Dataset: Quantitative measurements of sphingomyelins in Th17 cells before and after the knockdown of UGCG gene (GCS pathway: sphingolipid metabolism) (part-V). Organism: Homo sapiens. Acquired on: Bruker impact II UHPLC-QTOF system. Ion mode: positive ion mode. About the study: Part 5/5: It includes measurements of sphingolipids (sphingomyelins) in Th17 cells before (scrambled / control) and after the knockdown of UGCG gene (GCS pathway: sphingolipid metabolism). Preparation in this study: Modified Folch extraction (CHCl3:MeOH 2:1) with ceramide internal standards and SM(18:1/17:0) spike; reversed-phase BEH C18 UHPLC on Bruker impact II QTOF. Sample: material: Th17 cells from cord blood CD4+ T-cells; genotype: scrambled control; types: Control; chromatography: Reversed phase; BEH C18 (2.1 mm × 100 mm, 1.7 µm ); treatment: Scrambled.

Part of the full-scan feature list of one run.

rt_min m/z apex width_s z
4.09 513.476 7.8e2 4 -
4.10 706.497 4.8e3 6 1
4.11 500.295 4.7e3 5 1
4.11 568.188 1.5e3 4 1
4.11 484.321 4.4e3 5 1
4.11 581.410 1.3e3 5 -
4.12 507.322 3.0e3 4 1
4.12 700.507 1.9e3 6 1
4.12 299.292 1.0e3 6 -
4.12 585.068 7.9e2 6 -
4.12 435.319 7.6e2 4 -
4.13 450.354 6.1e3 5 1
4.13 386.269 4.5e3 11 1
4.13 449.334 4.2e3 5 -
4.13 431.272 1.6e3 3 -
4.13 521.189 1.4e3 5 -
4.13 654.511 1.4e3 4 1
4.13 576.494 9.6e2 5 1
4.14 464.370 5.6e3 5 1
4.14 436.339 5.5e3 5 1
4.14 480.423 4.7e3 5 1
4.14 397.326 2.5e3 7 1
4.14 691.413 1.7e3 6 1
4.14 226.949 1.5e3 143 -
4.14 581.910 8.2e2 4 -
4.14 511.256 7.7e2 6 -
4.15 846.576 8.6e2 7 2
4.15 289.037 7.9e2 23 -
4.16 538.464 1.2e3 6 1
4.16 336.322 1.2e3 5 -
4.16 432.277 9.4e2 19 -
4.16 391.171 8.5e2 4 -
4.17 783.569 3.7e3 4 1
4.17 559.397 1.5e3 4 2
4.17 610.485 1.4e3 4 1
4.18 241.177 2.0e3 5 -
4.18 226.986 1.7e3 144 -
4.19 259.188 4.0e3 4 1
4.19 436.396 3.0e3 6 1
4.19 419.370 2.2e3 5 1
